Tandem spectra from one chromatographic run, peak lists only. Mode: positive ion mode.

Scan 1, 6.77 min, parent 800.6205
184.0729 (34), 185.0763 (3), 742.5715 (100), 772.5844 (21), 773.5870 (21), 784.5764 (3), 785.5909 (3), 798.5941 (3), 800.6097 (96)

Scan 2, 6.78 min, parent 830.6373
184.0729 (14), 647.5006 (5), 771.4915 (5), 772.5842 (100), 830.6389 (21)

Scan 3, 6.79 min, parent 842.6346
184.0735 (12), 784.5849 (100), 842.6291 (24)

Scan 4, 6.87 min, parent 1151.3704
184.0724 (8), 744.5872 (6), 745.5978 (7), 746.5948 (5), 760.5809 (100), 761.5863 (19), 762.5887 (7), 782.5660 (90), 783.5594 (6), 1151.3579 (34)

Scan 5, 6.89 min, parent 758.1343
124.9999 (2), 184.0733 (100), 739.6144 (2)

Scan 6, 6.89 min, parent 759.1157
124.9998 (3), 184.0734 (100), 185.0764 (5)

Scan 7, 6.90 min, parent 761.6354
86.0976 (4), 125.0001 (8), 184.0728 (100), 184.9613 (4), 185.0755 (41), 496.3370 (3), 497.3383 (4), 578.5197 (2), 759.1445 (17)

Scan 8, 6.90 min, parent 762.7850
86.0975 (2), 124.9996 (4), 184.0727 (100), 185.0757 (56), 186.0775 (28), 760.1398 (11)

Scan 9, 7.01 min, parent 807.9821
184.0731 (39), 185.0755 (3), 786.5974 (95), 787.6004 (100), 788.6024 (18)

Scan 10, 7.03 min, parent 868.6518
184.0731 (11), 810.5980 (100), 868.6497 (16)

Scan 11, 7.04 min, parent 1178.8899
184.0722 (6), 760.5820 (15), 761.5872 (8), 784.5825 (4), 786.5966 (100), 787.6024 (13), 810.5980 (16), 811.6051 (10)

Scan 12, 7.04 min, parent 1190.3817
184.0721 (5), 749.5028 (7), 760.5865 (7), 774.5995 (7), 786.5946 (100), 787.5978 (13), 808.5749 (88), 810.5979 (12), 834.6120 (4), 1190.3864 (35)

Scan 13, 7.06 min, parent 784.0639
125.0004 (2), 184.0732 (100), 185.0765 (4), 761.5942 (4), 762.5936 (6), 763.5986 (3)

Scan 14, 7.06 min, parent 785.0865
124.9993 (3), 184.0730 (100), 185.0748 (5), 760.5870 (5), 761.5884 (4), 782.5725 (4), 783.5632 (4)

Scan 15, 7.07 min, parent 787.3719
86.0979 (3), 125.0000 (7), 184.0729 (100), 185.0759 (25), 785.0760 (8)

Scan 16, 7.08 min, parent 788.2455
86.0978 (2), 124.9999 (5), 184.0730 (100), 185.0761 (25), 186.0776 (3), 785.0757 (3)

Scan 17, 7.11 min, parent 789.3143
124.9998 (3), 184.0734 (100), 185.0763 (28), 186.0778 (15), 774.5997 (7), 786.5992 (7)

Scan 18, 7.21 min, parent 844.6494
184.0732 (10), 786.5986 (100), 844.6480 (18)

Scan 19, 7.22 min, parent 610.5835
59.0633 (19), 311.2580 (5), 312.2626 (3), 313.2661 (6), 338.2782 (5), 339.2775 (6), 534.5256 (6), 575.4965 (28), 593.5004 (7), 610.5867 (100)

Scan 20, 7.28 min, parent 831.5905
184.0713 (10), 506.3611 (9), 528.3428 (10), 689.4412 (3), 786.5891 (6), 786.6239 (2), 810.6220 (3), 812.6150 (17), 813.6166 (4), 831.5876 (100)

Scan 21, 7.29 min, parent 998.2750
281.0526 (5), 341.0179 (4), 355.0686 (16), 371.1014 (21), 429.0864 (15), 445.1180 (13), 503.1055 (7), 519.1407 (2), 963.2429 (10), 998.2845 (100)

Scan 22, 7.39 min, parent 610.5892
59.0631 (12), 283.2605 (4), 312.2665 (5), 313.2709 (12), 314.2781 (11), 337.2674 (12), 575.4910 (75), 592.5544 (7), 593.4968 (7), 610.5840 (100)

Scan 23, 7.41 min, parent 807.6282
184.0728 (9), 185.0755 (1), 579.5303 (1), 584.5671 (1), 624.5638 (11), 748.5580 (23), 762.5944 (1), 785.6511 (1), 786.5964 (2), 807.6252 (100)

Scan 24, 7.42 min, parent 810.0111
184.0724 (100), 624.5617 (6), 626.5968 (6), 750.5234 (9), 750.5621 (6), 784.5666 (7), 785.6556 (5), 788.6190 (9), 789.6252 (18), 807.6283 (8)

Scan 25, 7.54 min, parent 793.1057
184.0734 (100), 185.0758 (35), 186.0774 (35), 187.0795 (7), 651.5344 (8), 733.5129 (9), 734.6014 (14), 762.5925 (10), 763.5983 (11), 793.0963 (77)

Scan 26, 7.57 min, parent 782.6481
184.0731 (83), 262.2522 (18), 264.2679 (5), 584.5721 (12), 602.5829 (42), 620.5956 (6), 723.4836 (5), 758.5792 (4), 759.5782 (4), 764.6380 (100)

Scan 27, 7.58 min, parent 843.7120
184.0726 (16), 785.6473 (100)

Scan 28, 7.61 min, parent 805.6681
184.0730 (22), 185.0776 (1), 664.5798 (2), 746.5992 (1), 747.6055 (7), 774.6431 (1), 788.6143 (2), 789.6111 (1), 799.6630 (1), 805.6760 (100)

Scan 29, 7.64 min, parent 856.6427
184.0731 (11), 796.6348 (2), 797.6122 (1), 798.6310 (18), 856.6414 (100)

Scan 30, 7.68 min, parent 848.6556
184.0732 (14), 789.6155 (2), 790.6192 (15), 845.9152 (1), 848.6508 (100)

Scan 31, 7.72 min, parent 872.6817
184.0726 (10), 814.6303 (100)

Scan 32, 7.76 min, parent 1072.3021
281.0477 (3), 341.0193 (3), 355.0695 (15), 371.1001 (15), 429.0894 (9), 445.1219 (9), 503.1043 (4), 519.1378 (3), 1037.2643 (7), 1072.2993 (100)

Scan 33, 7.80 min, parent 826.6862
184.0735 (64), 185.0761 (9), 264.2690 (12), 616.5998 (7), 628.6010 (30), 630.6169 (4), 646.6112 (36), 664.6215 (5), 767.4971 (11), 808.6615 (100)

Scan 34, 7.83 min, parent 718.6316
100.1142 (39), 124.9978 (5), 184.0729 (72), 337.2094 (3), 470.1554 (5), 577.5215 (7), 577.5486 (3), 658.4652 (22), 658.5054 (2), 718.6310 (100)

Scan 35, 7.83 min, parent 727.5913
59.0645 (34), 184.0723 (11), 686.4320 (100), 686.4764 (5), 709.6057 (43)

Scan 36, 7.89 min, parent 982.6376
184.0734 (13), 787.6674 (12), 788.6690 (100)

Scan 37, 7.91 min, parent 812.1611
184.0740 (98), 626.5805 (36), 750.5629 (24), 750.5840 (29), 787.6677 (69), 788.6726 (57), 793.6651 (21), 809.6485 (100), 810.6495 (86), 812.1567 (48)

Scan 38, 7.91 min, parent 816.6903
184.0735 (18), 185.0763 (6), 186.0780 (3), 654.6437 (1), 758.5658 (20), 814.0615 (1), 816.6861 (100)

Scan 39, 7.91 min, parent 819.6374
184.0737 (11), 612.6105 (1), 630.6024 (1), 760.5783 (2), 760.6088 (2), 761.5864 (30), 766.5518 (2), 790.1085 (6), 792.5784 (1), 819.6451 (100)

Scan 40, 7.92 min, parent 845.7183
184.0733 (17), 787.5863 (3), 787.6641 (100), 845.7142 (16)

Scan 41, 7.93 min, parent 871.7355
184.0731 (15), 813.6810 (100), 871.7332 (15)

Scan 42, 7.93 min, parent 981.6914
184.0731 (13), 787.6002 (4), 787.6661 (100), 981.6880 (23)

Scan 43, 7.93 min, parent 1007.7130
184.0734 (13), 813.6808 (100), 1007.7055 (22)

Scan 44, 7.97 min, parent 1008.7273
184.0732 (11), 813.6812 (12), 814.6831 (100)

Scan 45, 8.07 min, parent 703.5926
59.0638 (19), 184.0741 (100), 551.5079 (7)

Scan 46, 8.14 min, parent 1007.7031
184.0742 (11), 813.6865 (100), 1007.7150 (23)

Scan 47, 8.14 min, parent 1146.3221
297.0813 (3), 341.0273 (5), 355.0712 (12), 371.1031 (12), 429.0891 (15), 445.1221 (14), 503.1050 (3), 835.6606 (7), 1111.3057 (14), 1146.3234 (100)

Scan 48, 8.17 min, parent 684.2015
207.0334 (1), 221.0832 (4), 266.9957 (2), 281.0508 (3), 341.0168 (14), 355.0688 (10), 359.0283 (3), 400.9836 (3), 429.0877 (25), 684.1994 (100)

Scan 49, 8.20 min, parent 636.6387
59.0626 (16), 264.2635 (6), 337.2700 (6), 339.2914 (11), 600.5927 (9), 601.5170 (21), 601.5580 (4), 618.5922 (17), 619.5343 (12), 636.6376 (100)

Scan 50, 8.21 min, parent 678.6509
59.0631 (11), 381.2992 (6), 383.3097 (2), 407.3149 (2), 573.4802 (5), 598.4985 (5), 602.5800 (3), 661.4268 (3), 676.4608 (3), 678.6489 (100)

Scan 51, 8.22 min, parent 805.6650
184.0737 (100), 185.0774 (36), 186.0778 (35), 622.4836 (16), 640.5924 (12), 747.5996 (19), 764.5836 (14), 786.6016 (12), 787.6724 (49), 801.6810 (39)

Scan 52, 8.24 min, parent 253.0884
59.0631 (40), 88.9390 (3), 114.9525 (2), 116.9687 (59), 134.9796 (6), 152.9907 (2), 195.0368 (100)

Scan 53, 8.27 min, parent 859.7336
184.0733 (15), 801.6804 (100), 859.7305 (18)

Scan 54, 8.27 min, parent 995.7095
184.0736 (10), 801.6788 (100), 995.7090 (27)

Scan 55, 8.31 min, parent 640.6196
264.2682 (3), 282.2800 (5), 339.2865 (5), 340.2927 (10), 341.2961 (6), 604.5535 (4), 604.5961 (4), 605.5386 (58), 622.6099 (44), 640.6194 (100)

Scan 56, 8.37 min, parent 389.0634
116.9680 (25), 134.9786 (3), 195.0363 (100), 371.0552 (20), 389.0653 (6)

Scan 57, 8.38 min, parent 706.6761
59.0627 (16), 184.0734 (10), 512.4387 (10), 512.4659 (3), 630.6150 (1), 643.6173 (3), 647.5435 (3), 648.6326 (6), 689.5699 (7), 706.6823 (100)

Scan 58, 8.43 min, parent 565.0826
116.9694 (3), 195.0360 (28), 252.9586 (2), 268.9547 (4), 310.9957 (5), 329.0071 (14), 371.0542 (100), 565.0878 (8)

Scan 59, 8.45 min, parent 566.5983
59.0631 (28), 311.3132 (7), 329.0010 (7), 371.0629 (20), 372.0609 (14), 476.3165 (17), 549.5312 (23), 550.6281 (57), 550.6550 (9), 566.5983 (100)

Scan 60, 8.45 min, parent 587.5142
59.0637 (36), 181.0841 (3), 195.0275 (15), 196.0369 (2), 393.2943 (26), 552.5045 (27), 587.5068 (100)

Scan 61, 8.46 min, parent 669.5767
59.0646 (18), 195.0304 (1), 606.6269 (7), 667.4402 (2), 669.5839 (100)

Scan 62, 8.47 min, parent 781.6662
59.0604 (5), 184.0709 (10), 598.4657 (3), 598.4858 (12), 598.5483 (5), 630.6315 (4), 722.4765 (14), 722.5296 (8), 722.5543 (8), 781.6573 (100)

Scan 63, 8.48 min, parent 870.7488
59.0649 (2), 184.0732 (11), 632.6257 (6), 676.6219 (3), 794.6889 (8), 794.7122 (3), 811.5878 (2), 812.6143 (84), 837.6678 (3), 870.7487 (100)

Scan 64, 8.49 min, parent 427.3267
86.0989 (2), 162.9470 (5), 184.0698 (1), 195.0344 (4), 232.9936 (5), 264.2668 (11), 410.2780 (2), 410.3966 (3), 418.3195 (15), 427.3290 (100)

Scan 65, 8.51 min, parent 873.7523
184.0734 (15), 815.6991 (100), 873.7508 (13)

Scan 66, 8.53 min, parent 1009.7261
184.0726 (12), 815.6976 (100), 1009.7242 (22)

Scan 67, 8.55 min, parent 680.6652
59.0632 (13), 383.3171 (3), 407.3154 (3), 495.2649 (2), 551.3301 (2), 575.5031 (3), 604.6027 (4), 607.3913 (3), 663.4527 (11), 680.6655 (100)

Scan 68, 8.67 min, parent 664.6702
59.0632 (14), 279.2848 (2), 280.2910 (2), 606.6172 (2), 616.6302 (2), 629.5267 (1), 646.6332 (12), 647.5471 (2), 647.6725 (3), 664.6693 (100)

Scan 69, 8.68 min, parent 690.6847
59.0629 (11), 184.0725 (1), 337.2769 (1), 393.3344 (3), 632.6346 (1), 655.5471 (1), 655.5660 (3), 688.4544 (1), 690.6812 (100)

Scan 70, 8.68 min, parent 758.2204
184.0736 (15), 221.0820 (2), 281.0515 (14), 299.0648 (3), 341.0171 (7), 355.0706 (6), 415.0404 (6), 429.0896 (9), 503.1059 (16), 758.2217 (100)

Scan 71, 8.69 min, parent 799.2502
59.0626 (11), 184.0738 (6), 217.0180 (33), 393.0419 (4), 411.0471 (54), 587.0509 (6), 605.0735 (26), 760.5762 (5), 781.0895 (6), 799.2459 (100)

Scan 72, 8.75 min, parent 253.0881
59.0634 (44), 116.9685 (62), 134.9787 (5), 152.9902 (2), 195.0371 (100), 253.0910 (11)

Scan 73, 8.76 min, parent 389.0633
116.9682 (25), 134.9789 (3), 195.0361 (100), 371.0542 (21), 389.0650 (7)

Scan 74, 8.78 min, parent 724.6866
59.0626 (10), 369.3559 (31), 618.6078 (6), 619.6260 (7), 625.6240 (9), 637.6306 (6), 689.5909 (6), 707.3723 (7), 707.6063 (6), 724.6930 (100)

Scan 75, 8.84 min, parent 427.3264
101.0610 (12), 162.9444 (16), 232.9871 (38), 324.3258 (100), 355.8785 (82), 410.2951 (50)

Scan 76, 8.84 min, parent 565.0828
195.0350 (20), 268.9518 (3), 310.9985 (3), 329.0062 (11), 353.0390 (3), 371.0536 (100), 565.0803 (12)

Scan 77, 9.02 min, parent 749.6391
59.0626 (10), 264.2669 (11), 282.2765 (3), 432.3379 (2), 602.6250 (2), 614.6235 (6), 632.6317 (54), 650.6404 (17), 749.6353 (100)

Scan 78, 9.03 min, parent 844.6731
116.9682 (2), 184.0734 (9), 195.0359 (42), 632.6221 (1), 650.6356 (1), 786.5979 (21), 844.6704 (100)

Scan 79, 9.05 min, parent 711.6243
59.0632 (20), 217.0193 (6), 436.3569 (3), 438.3551 (9), 552.4949 (8), 632.6319 (4), 648.6431 (7), 653.6702 (4), 695.3479 (5), 711.6170 (100)

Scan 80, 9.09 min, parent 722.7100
59.0624 (11), 369.3498 (1), 423.3596 (1), 425.3633 (3), 451.3727 (2), 463.3783 (1), 646.6450 (4), 705.4940 (4), 705.5192 (1), 722.7123 (100)

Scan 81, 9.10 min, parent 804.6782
184.0732 (14), 521.4547 (3), 547.4639 (2), 573.4867 (10), 575.5000 (9), 601.5094 (2), 621.4828 (3), 745.4768 (3), 746.5969 (2), 804.6790 (100)

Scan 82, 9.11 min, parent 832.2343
184.0740 (7), 221.0838 (3), 281.0537 (4), 299.0564 (3), 341.0128 (3), 355.0706 (17), 429.0811 (4), 503.1035 (6), 649.5206 (3), 832.2371 (100)

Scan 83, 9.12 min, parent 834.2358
184.0731 (6), 281.0490 (5), 282.0494 (3), 355.0697 (11), 356.0690 (6), 357.0666 (9), 429.0854 (2), 431.0913 (3), 775.5278 (4), 834.2392 (100)

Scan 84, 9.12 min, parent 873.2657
59.0627 (8), 184.0721 (9), 599.4943 (4), 813.5532 (4), 814.6122 (8), 815.6417 (3), 815.7364 (4), 823.6664 (5), 853.6543 (4), 873.2700 (100)

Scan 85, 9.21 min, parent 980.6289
184.0735 (6), 358.2210 (3), 786.6013 (100), 980.6261 (31)

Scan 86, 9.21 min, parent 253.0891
59.0634 (39), 88.9371 (2), 116.9683 (65), 134.9776 (6), 152.9895 (2), 195.0367 (100), 253.0910 (8)

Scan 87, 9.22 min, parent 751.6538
59.0631 (11), 478.3703 (1), 524.4778 (1), 552.5140 (2), 652.6473 (1), 680.6294 (1), 709.3654 (1), 709.3881 (2), 710.3856 (22), 751.6511 (100)

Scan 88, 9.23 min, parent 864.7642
547.4708 (6), 549.4801 (13), 573.4851 (19), 575.5090 (15), 576.5051 (9), 577.5116 (12), 590.4858 (8), 806.5685 (19), 829.7242 (23), 864.7578 (100)

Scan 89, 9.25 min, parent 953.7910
59.0632 (4), 184.0741 (10), 758.5294 (3), 758.5708 (7), 759.5696 (65), 854.6577 (2), 950.6643 (2), 950.6884 (2), 950.7580 (2), 953.7838 (100)

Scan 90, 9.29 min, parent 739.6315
440.3777 (64), 441.3880 (79), 442.3900 (37), 465.3879 (75), 493.4208 (64), 522.4646 (30), 549.4849 (27), 550.4943 (49), 577.5109 (100), 680.6115 (99)

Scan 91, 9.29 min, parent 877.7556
59.0628 (43), 184.0720 (68), 217.0157 (14), 576.5125 (17), 577.4752 (17), 578.5152 (28), 604.5216 (41), 617.5235 (24), 683.6394 (100), 817.5181 (27)

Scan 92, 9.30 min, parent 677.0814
360.3532 (12), 361.3568 (13), 641.6302 (100)

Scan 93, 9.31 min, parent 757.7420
83.0899 (2), 100.1129 (32), 184.0728 (4), 337.2416 (6), 338.2479 (6), 355.2484 (2), 356.2511 (4), 696.5728 (3), 697.5927 (28), 757.7393 (100)

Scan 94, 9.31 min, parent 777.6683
59.0627 (12), 184.0654 (2), 550.4850 (1), 577.5157 (5), 578.5297 (11), 641.6346 (1), 660.6981 (3), 717.5421 (2), 760.7775 (2), 777.6667 (100)

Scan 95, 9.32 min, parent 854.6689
116.9680 (5), 184.0734 (10), 195.0364 (100), 196.0397 (24), 197.0414 (5), 623.5027 (4), 625.5233 (3), 794.5638 (2)

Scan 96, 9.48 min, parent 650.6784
264.2650 (2), 268.2988 (2), 282.3177 (15), 286.3165 (1), 300.3228 (2), 300.3348 (1), 368.3861 (8), 632.6156 (1), 632.6732 (35), 650.6808 (100)

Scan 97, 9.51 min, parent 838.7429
493.4262 (37), 517.4257 (24), 519.4413 (15), 541.4250 (27), 551.5020 (16), 565.4830 (68), 571.4725 (12), 597.4855 (12), 599.5059 (100), 821.6696 (50)

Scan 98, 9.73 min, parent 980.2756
184.0702 (4), 221.0828 (4), 281.0471 (7), 355.0712 (9), 359.0302 (3), 429.0837 (9), 503.1008 (12), 786.5910 (36), 897.6971 (4), 980.2732 (100)

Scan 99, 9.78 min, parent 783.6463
59.0635 (1), 184.0738 (11), 185.0792 (2), 481.4243 (1), 541.4247 (1), 600.5028 (1), 724.5068 (1), 781.0938 (1), 781.1382 (1), 783.6396 (100)

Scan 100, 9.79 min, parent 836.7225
184.0739 (5), 521.4575 (2), 549.4889 (19), 563.4621 (3), 563.4873 (2), 575.5019 (2), 577.5172 (100), 819.6985 (4), 836.7242 (70)

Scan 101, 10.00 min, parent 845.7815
546.4591 (32), 547.4702 (81), 548.4727 (100), 550.4903 (51), 572.4750 (40), 573.4868 (40), 574.4891 (69), 599.5022 (51), 600.5052 (90), 828.7131 (77)

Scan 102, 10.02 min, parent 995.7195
116.9682 (5), 195.0356 (100), 647.4976 (9), 648.5046 (15), 649.5170 (28), 650.5187 (51), 674.5189 (5), 696.4970 (5), 698.5159 (5), 978.7660 (9)

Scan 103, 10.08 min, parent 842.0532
184.0691 (38), 337.2599 (21), 507.4425 (33), 509.4466 (59), 544.5391 (100), 549.4960 (31), 551.4970 (27), 553.5107 (27), 554.5106 (27), 823.7054 (63)

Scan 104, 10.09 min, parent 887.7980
59.0632 (20), 575.5104 (5), 578.5201 (8), 587.4597 (5), 588.4658 (10), 613.4731 (6), 614.5014 (7), 870.7204 (100), 870.8103 (9), 877.7421 (6)

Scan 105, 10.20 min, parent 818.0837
184.0737 (59), 222.8954 (10), 227.1751 (13), 252.2672 (14), 518.5309 (100), 518.5663 (12), 520.5537 (28), 544.5415 (36), 759.5610 (14), 800.7734 (86)

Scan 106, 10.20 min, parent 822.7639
522.4602 (28), 523.4669 (46), 524.4755 (64), 525.4782 (61), 548.4754 (80), 549.4796 (100), 550.4904 (32), 551.4952 (34), 576.5063 (52), 577.5103 (72)

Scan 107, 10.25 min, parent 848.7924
548.4753 (28), 549.4830 (48), 550.4911 (68), 551.4948 (72), 574.4910 (73), 575.4964 (100), 576.5070 (51), 577.5102 (59), 603.5259 (28), 831.7349 (27)

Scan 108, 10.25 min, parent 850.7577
550.4860 (8), 551.4941 (11), 552.4965 (10), 553.5033 (7), 575.4966 (10), 576.4999 (13), 577.5068 (13), 578.5134 (7), 579.5139 (5), 850.7644 (100)

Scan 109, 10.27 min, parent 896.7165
313.2742 (10), 549.4860 (20), 551.5035 (41), 575.5034 (100), 577.5183 (30), 597.4862 (15), 599.5026 (30), 623.5034 (55), 625.5176 (9), 879.7421 (38)

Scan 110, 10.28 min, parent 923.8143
575.5031 (48), 576.5063 (76), 578.5214 (32), 601.5182 (55), 602.5222 (100), 624.5059 (44), 625.5178 (24), 626.5220 (51), 650.5217 (41), 906.7617 (81)

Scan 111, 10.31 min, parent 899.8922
575.5048 (17), 576.5081 (30), 599.5038 (67), 600.5068 (91), 601.5188 (76), 602.5214 (100), 603.5374 (23), 604.5384 (44), 626.5237 (36), 882.7621 (98)

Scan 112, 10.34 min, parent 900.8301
599.5003 (28), 600.5061 (70), 601.5117 (99), 602.5219 (89), 603.5255 (100), 604.5369 (25), 605.5401 (27), 626.5215 (21), 627.5253 (28), 883.7653 (92)

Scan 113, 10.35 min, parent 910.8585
563.5039 (35), 565.5191 (20), 589.5178 (100), 611.5024 (18), 613.5158 (22), 623.5011 (27), 625.5178 (17), 637.5174 (17), 892.8454 (67), 893.7560 (40)

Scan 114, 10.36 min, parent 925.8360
575.5027 (24), 576.5069 (41), 601.5176 (21), 602.5218 (39), 625.5173 (28), 626.5212 (56), 627.5338 (31), 628.5370 (65), 652.5363 (44), 908.7769 (100)

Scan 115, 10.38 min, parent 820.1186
520.5455 (36), 523.4680 (100), 538.5605 (9), 547.4677 (20), 548.4753 (7), 551.4924 (58), 575.5101 (9), 577.5098 (14), 802.7890 (32), 802.8422 (6)

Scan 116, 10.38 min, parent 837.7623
523.4680 (15), 537.4863 (4), 538.4890 (7), 549.4807 (21), 551.4982 (14), 563.4939 (6), 564.5049 (7), 577.5152 (19), 578.5109 (4), 837.7587 (100)

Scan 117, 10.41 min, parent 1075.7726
116.9692 (5), 195.0359 (98), 848.7742 (4), 880.7435 (8), 881.7490 (36), 1075.7856 (100)

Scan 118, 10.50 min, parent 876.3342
575.5039 (44), 576.5071 (92), 577.5172 (51), 578.5220 (82), 579.5262 (11), 601.5197 (41), 602.5226 (100), 603.5275 (16), 604.5378 (7), 858.7629 (12)

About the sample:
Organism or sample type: Homo sapiens
Run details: clinical group: stopped therapy within 6 months due to arthralgia; treatment: before aromatase inhibitor therapy; time: baseline; method: positive mode; material: serum
Title: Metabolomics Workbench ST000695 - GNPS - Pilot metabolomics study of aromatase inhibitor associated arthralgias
